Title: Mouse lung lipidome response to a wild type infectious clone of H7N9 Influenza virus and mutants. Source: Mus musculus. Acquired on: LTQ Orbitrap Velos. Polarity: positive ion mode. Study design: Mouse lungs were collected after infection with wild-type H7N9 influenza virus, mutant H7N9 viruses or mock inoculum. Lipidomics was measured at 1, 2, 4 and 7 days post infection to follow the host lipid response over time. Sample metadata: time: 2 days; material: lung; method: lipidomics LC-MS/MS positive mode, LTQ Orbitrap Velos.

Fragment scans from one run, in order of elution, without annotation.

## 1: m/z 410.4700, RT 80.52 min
peak_mz      Abund
=========================
217.0143     0.892
350.2254     0.304
351.2394     0.148
352.2387     0.149
365.3062     0.098
369.2027     0.195
374.2895     0.117
375.3757     0.118
392.2657     1.000
393.2498     0.668

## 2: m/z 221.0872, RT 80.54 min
peak_mz      Abund
=========================
102.9521     0.050
104.9677     0.118
116.9677     0.086
118.9833     1.000
132.9988     0.053
160.9260     0.031
161.0300     0.471
179.0405     0.195
221.0864     0.658

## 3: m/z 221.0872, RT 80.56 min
peak_mz      Abund
=========================
119.0768     0.059
121.0699     0.054
147.1359     0.108
161.0377     0.295
163.1351     0.149
175.0840     0.117
177.1485     0.082
179.1246     0.145
180.0404     0.055
203.1243     1.000

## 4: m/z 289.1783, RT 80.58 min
peak_mz      Abund
=========================
106.1025     0.594
107.1395     0.253
224.9806     0.127
228.9970     0.652
229.9988     0.257
243.2343     0.223
247.0734     0.232
253.2977     0.160
271.1050     1.000
272.1314     0.300

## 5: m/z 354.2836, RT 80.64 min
peak_mz      Abund
=========================
103.0317     1.000
175.0424     0.656
336.3954     0.073
337.2299     0.300

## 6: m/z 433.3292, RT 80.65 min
peak_mz      Abund
=========================
85.0897      0.350
127.0695     0.540
141.0395     0.631
275.0505     0.943
289.0816     1.000
293.1199     0.295
307.1530     0.285
320.8987     0.531
322.8993     0.378
415.3320     0.236

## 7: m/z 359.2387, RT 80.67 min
peak_mz      Abund
=========================
123.0978     0.190
211.1921     0.156
271.3136     0.277
285.2235     0.198
299.2754     0.415
303.1891     0.140
317.1434     0.191
341.2315     1.000
342.2567     0.389
359.2415     0.810

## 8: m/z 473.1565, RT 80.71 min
peak_mz      Abund
=========================
103.0752     0.138
116.9677     0.161
195.0350     1.000
237.0819     0.382
255.1184     0.049
267.1183     0.042
296.9418     0.046
325.1590     0.041
361.1556     0.079
417.2173     0.148

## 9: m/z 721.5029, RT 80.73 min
peak_mz      Abund
=========================
100.1118     0.042
101.1148     0.041
123.0420     0.058
137.0599     0.034
183.0603     0.046
184.0724     1.000
185.0761     0.117
195.0280     0.045
232.1604     0.037
686.6525     0.041

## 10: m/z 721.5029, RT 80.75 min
peak_mz      Abund
=========================
184.0707     0.227
475.3947     0.151
517.2221     0.170
533.5062     0.155
575.5471     0.234
633.6189     0.155
647.5507     0.245
661.5138     0.741
703.5322     1.000
704.6473     0.378

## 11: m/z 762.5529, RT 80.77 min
peak_mz      Abund
=========================
100.1118     0.953
124.9993     0.048
184.0724     1.000
185.0759     0.037
439.2014     0.037
495.2637     0.212
551.3255     0.128

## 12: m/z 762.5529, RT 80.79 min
peak_mz      Abund
=========================
184.0141     0.191
607.4686     0.069
663.4908     1.000
744.6794     0.071

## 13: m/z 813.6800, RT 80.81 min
peak_mz      Abund
=========================
184.0104     1.000
627.5715     0.031
628.5959     0.209
673.5746     0.038
753.7162     0.054
754.6406     0.060
755.8203     0.044
795.1119     0.060
795.7694     0.376
796.6072     0.046

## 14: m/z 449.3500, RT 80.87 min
peak_mz      Abund
=========================
85.0669      0.240
141.0382     0.809
142.0935     0.675
289.0852     0.341
290.0986     0.990
291.0979     1.000
308.1312     0.272
309.1237     0.277
389.2569     0.312
431.3498     0.878

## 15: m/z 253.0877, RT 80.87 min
peak_mz      Abund
=========================
100.1118     0.069
108.9262     0.846
116.9677     0.109
126.9367     0.164
132.9625     0.258
150.9730     0.059
168.9833     1.000
195.0352     0.074
195.1000     0.048
211.0298     0.179

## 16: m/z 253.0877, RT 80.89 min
peak_mz      Abund
=========================
123.0133     0.039
168.9810     0.083
179.0181     0.040
192.9745     0.166
195.0710     0.201
197.0207     0.043
207.1085     0.073
210.9831     1.000
217.1877     0.126
235.1525     0.544

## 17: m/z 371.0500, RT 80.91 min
peak_mz      Abund
=========================
128.9859     0.225
146.9862     0.156
195.0157     0.252
241.0318     0.271
259.1534     0.868
311.0692     0.165
329.0017     1.000
352.2776     0.120
353.1671     0.453
355.0396     0.879

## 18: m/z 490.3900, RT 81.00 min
peak_mz      Abund
=========================
391.1899     0.866
430.3583     0.368
431.3437     0.131
432.3975     0.176
445.3560     0.239
454.2100     0.144
455.2049     0.249
472.3111     1.000
473.3622     0.834
490.3832     0.518

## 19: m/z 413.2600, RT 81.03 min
peak_mz      Abund
=========================
255.2465     0.337
269.2285     0.289
301.1082     1.000
325.2354     0.163
353.1353     0.267
355.1874     0.238
371.0619     0.536
377.2458     0.156
395.2307     0.967
396.3404     0.295

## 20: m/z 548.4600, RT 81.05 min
peak_mz      Abund
=========================
306.2005     0.156
418.2864     0.153
448.2892     0.125
449.4050     0.399
488.5287     0.197
490.2852     0.148
513.3339     0.145
529.8008     0.202
530.4804     1.000
531.3493     0.384

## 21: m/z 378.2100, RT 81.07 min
peak_mz      Abund
=========================
97.1322      0.137
98.9930      0.146
100.1182     0.139
113.0612     0.106
115.0412     0.122
123.0230     0.127
318.0990     0.119
359.3133     0.176
360.2177     1.000
361.1787     0.726

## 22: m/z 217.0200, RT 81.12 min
peak_mz      Abund
=========================
147.1297     0.150
155.0634     0.260
157.0591     1.000
157.9418     0.344
173.1195     0.420
175.1367     0.177
175.9905     0.310
185.1856     0.102
199.0777     0.754
200.0569     0.103

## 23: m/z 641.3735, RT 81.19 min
peak_mz      Abund
=========================
195.0026     0.338
283.3400     0.370
284.3333     0.189
511.4312     0.159
580.7296     0.160
581.5326     0.260
583.5615     0.174
622.6754     0.323
623.5241     1.000
624.6378     0.305

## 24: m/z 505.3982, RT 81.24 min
peak_mz      Abund
=========================
417.3741     0.106
429.3819     0.081
433.1508     0.095
445.4358     0.121
447.2159     0.385
469.4691     0.117
470.2209     0.099
487.3250     1.000
488.4615     0.287
496.8803     0.181

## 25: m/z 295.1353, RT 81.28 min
peak_mz      Abund
=========================
123.1067     0.062
149.0955     0.084
207.1676     0.072
235.0737     0.146
237.0207     1.000
249.1794     0.105
259.1795     0.124
267.2175     0.083
277.1711     0.892
278.1707     0.068

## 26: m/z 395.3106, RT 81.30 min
peak_mz      Abund
=========================
123.0777     0.127
151.1531     0.148
191.2108     0.098
193.2445     0.097
307.2202     0.125
335.2368     0.308
337.3029     0.095
359.4378     0.218
377.3314     1.000
378.3148     0.153

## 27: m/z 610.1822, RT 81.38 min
peak_mz      Abund
=========================
149.0442     0.162
221.0834     0.286
239.0937     0.120
281.0498     0.151
283.2622     0.102
285.0085     0.280
299.0605     0.196
355.0684     1.000
400.9828     0.112
415.0348     0.085

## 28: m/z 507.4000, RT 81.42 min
peak_mz      Abund
=========================
447.3192     0.237
448.3242     0.159
449.4190     0.243
450.0831     0.177
461.4555     0.189
462.3867     0.908
471.4124     0.140
489.4536     1.000
490.3596     0.173
507.3995     0.291

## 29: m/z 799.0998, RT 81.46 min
peak_mz      Abund
=========================
100.1117     0.169
105.0039     0.060
146.9812     0.094
147.8470     0.054
162.0977     0.062
184.0724     1.000
314.9243     0.171
429.0637     0.449
486.9776     0.058
739.5613     0.101

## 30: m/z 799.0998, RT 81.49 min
peak_mz      Abund
=========================
184.0057     0.301
711.5796     0.228
738.6355     0.213
739.5966     0.969
740.6475     0.694
755.6066     0.192
756.5334     0.228
780.6395     0.710
781.6958     1.000
782.6364     0.238

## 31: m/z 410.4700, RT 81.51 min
peak_mz      Abund
=========================
100.0858     0.094
216.9405     0.952
311.2225     0.123
350.1949     0.408
351.2647     0.126
369.2019     0.121
374.2439     0.107
375.3247     0.095
392.3030     1.000
393.2549     0.716

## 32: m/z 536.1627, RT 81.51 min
peak_mz      Abund
=========================
149.0442     0.590
167.0546     0.134
221.0833     0.113
223.0627     0.099
281.0501     0.755
299.0606     1.000
341.0164     0.099
344.9749     0.245
359.0273     0.156
415.0351     0.407

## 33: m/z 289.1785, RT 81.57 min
peak_mz      Abund
=========================
106.1149     0.499
107.1424     0.182
176.9601     0.158
228.2268     0.155
229.0547     0.689
230.0645     0.169
243.1850     0.262
247.1289     0.235
271.2000     1.000
272.2351     0.357

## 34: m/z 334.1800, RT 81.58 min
peak_mz      Abund
=========================
95.0850      0.603
97.0652      0.524
99.0444      0.588
101.0600     0.596
113.0591     0.680
123.0809     0.537
131.0696     0.483
245.7580     0.399
316.1919     1.000
316.2247     0.995

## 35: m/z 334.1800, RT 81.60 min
peak_mz      Abund
=========================
97.1318      0.333
101.1050     0.336
113.1018     0.275
115.0697     0.213
149.0466     0.203
171.0581     0.373
274.1255     0.243
299.1840     0.226
316.2770     0.750
317.1369     1.000

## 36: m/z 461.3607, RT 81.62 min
peak_mz      Abund
=========================
100.1118     0.065
149.0227     1.000
167.0333     0.032
195.0989     0.035
255.1190     0.115
269.1353     0.049
313.1638     0.031
329.1548     0.045
387.1691     0.096

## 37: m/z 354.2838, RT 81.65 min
peak_mz      Abund
=========================
103.0588     1.000
175.0450     0.697
336.4124     0.082
337.2209     0.322

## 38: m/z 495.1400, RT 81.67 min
peak_mz      Abund
=========================
259.0641     1.000
383.1392     0.095
439.2019     0.270

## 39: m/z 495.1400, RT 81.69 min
peak_mz      Abund
=========================
258.9887     1.000
435.3519     0.038
439.1873     0.365
476.4013     0.070
477.3172     0.092

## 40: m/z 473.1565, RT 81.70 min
peak_mz      Abund
=========================
103.0752     0.160
116.9677     0.178
195.0352     1.000
209.0778     0.047
237.0820     0.375
255.1190     0.074
296.9444     0.059
341.1561     0.069
361.1562     0.118
417.2179     0.148

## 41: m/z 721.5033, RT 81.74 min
peak_mz      Abund
=========================
100.1121     0.086
123.0411     0.055
166.9659     0.035
184.0724     1.000
185.0757     0.128
222.1955     0.033
258.8852     0.031
294.9165     0.034
375.0392     0.034
509.1774     0.032

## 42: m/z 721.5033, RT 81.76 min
peak_mz      Abund
=========================
184.0796     0.223
531.3203     0.120
591.5060     0.126
597.6023     0.117
623.6448     0.112
661.5676     0.539
663.4436     0.225
678.8734     0.123
703.4908     1.000
704.6112     0.223

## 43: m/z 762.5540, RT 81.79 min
peak_mz      Abund
=========================
100.1118     0.928
124.9993     0.049
184.0724     1.000
185.0759     0.042
439.2022     0.043
495.2640     0.214
551.3257     0.126

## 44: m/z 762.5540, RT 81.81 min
peak_mz      Abund
=========================
184.0157     0.212
607.5157     0.083
663.4717     1.000
664.2876     0.046
744.7300     0.067
745.7499     0.038

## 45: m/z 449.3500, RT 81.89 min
peak_mz      Abund
=========================
85.0772      0.280
141.0722     0.709
142.0537     0.554
288.9885     0.356
290.0926     0.945
291.0796     1.000
308.1836     0.241
309.2239     0.302
389.2476     0.260
431.3430     0.784

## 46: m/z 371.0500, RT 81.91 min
peak_mz      Abund
=========================
128.9518     0.248
146.9887     0.197
194.9636     0.208
241.1852     0.272
259.1377     0.712
311.1208     0.150
328.9389     1.000
352.3374     0.160
353.1615     0.402
355.0573     0.724

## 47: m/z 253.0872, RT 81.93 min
peak_mz      Abund
=========================
168.9384     0.089
179.1458     0.062
192.9803     0.186
195.0234     0.234
207.2265     0.106
210.9482     1.000
217.1555     0.147
225.2678     0.044
235.1118     0.630
236.0524     0.095

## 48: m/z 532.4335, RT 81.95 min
peak_mz      Abund
=========================
433.4724     0.252
444.4876     0.042
458.4578     0.070
472.1096     0.091
474.3397     0.105
475.3103     0.044
487.3634     0.064
497.4380     0.083
514.3917     0.409
515.3710     1.000

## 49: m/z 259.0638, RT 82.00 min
peak_mz      Abund
=========================
149.1313     0.185
156.9723     0.178
175.0933     0.137
185.1972     0.227
199.2003     0.197
213.1043     0.200
217.0270     0.666
227.0974     0.146
241.2121     1.000
242.1549     0.285

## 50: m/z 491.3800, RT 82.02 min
peak_mz      Abund
=========================
403.3530     0.211
417.3476     0.108
431.4448     0.319
433.4647     0.182
435.3268     0.137
449.8899     0.139
455.2866     0.153
473.3976     1.000
474.4245     0.167
482.9161     0.120

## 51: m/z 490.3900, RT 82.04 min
peak_mz      Abund
=========================
391.2271     0.844
416.3038     0.123
430.2915     0.297
431.3525     0.127
432.2926     0.155
445.4040     0.357
450.0709     0.210
455.1843     0.203
472.2979     1.000
473.2666     0.457

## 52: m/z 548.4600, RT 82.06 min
peak_mz      Abund
=========================
100.1118     1.000
101.1147     0.092
191.9586     0.044
266.7434     0.044
290.8765     0.044
305.1370     0.055
306.1414     0.065
446.8179     0.047
539.4046     0.053
540.4716     0.058

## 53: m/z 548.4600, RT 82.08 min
peak_mz      Abund
=========================
418.4059     0.134
448.4219     0.102
449.2520     0.254
475.4926     0.139
488.3543     0.264
489.3918     0.118
490.3518     0.119
513.3574     0.098
530.3909     1.000
531.4315     0.465

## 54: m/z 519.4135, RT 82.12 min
peak_mz      Abund
=========================
431.3651     0.129
445.3165     0.138
459.3227     0.219
460.7277     0.096
461.3795     0.224
462.4865     0.091
483.4789     0.092
501.4908     1.000
502.4093     0.306
503.2315     0.089

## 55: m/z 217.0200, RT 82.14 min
peak_mz      Abund
=========================
119.1399     0.076
146.9991     0.094
155.1070     0.249
157.0896     1.000
157.9565     0.275
173.0974     0.481
175.1369     0.109
175.9520     0.320
189.1580     0.126
199.1479     0.637

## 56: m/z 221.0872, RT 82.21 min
peak_mz      Abund
=========================
102.9520     0.024
104.9678     0.064
116.9677     0.044
118.9834     0.583
132.9989     0.037
160.9263     0.028
161.0300     0.417
179.0406     0.132
221.0870     1.000

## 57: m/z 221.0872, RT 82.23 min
peak_mz      Abund
=========================
125.1206     0.056
148.9840     0.056
160.9736     0.364
163.0540     0.196
165.1245     0.175
175.1376     0.086
177.0960     0.110
179.1052     0.178
193.1289     0.055
203.0569     1.000

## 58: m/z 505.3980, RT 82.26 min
peak_mz      Abund
=========================
391.2740     0.069
417.3072     0.119
431.3732     0.068
445.3522     0.165
446.9643     0.135
459.6718     0.069
469.3303     0.074
487.4617     1.000
488.3561     0.093
496.9607     0.107

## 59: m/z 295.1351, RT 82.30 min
peak_mz      Abund
=========================
123.0203     0.098
137.0123     0.071
149.0896     0.080
177.0837     0.073
207.0617     0.078
235.0813     0.167
237.0617     1.000
249.2198     0.102
259.2478     0.127
277.1347     0.902

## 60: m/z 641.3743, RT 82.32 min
peak_mz      Abund
=========================
194.9743     0.312
283.1810     0.276
311.3022     0.190
567.4472     0.185
581.4032     0.469
582.9179     0.207
605.5702     0.164
622.9279     0.397
623.5490     1.000
624.5849     0.278
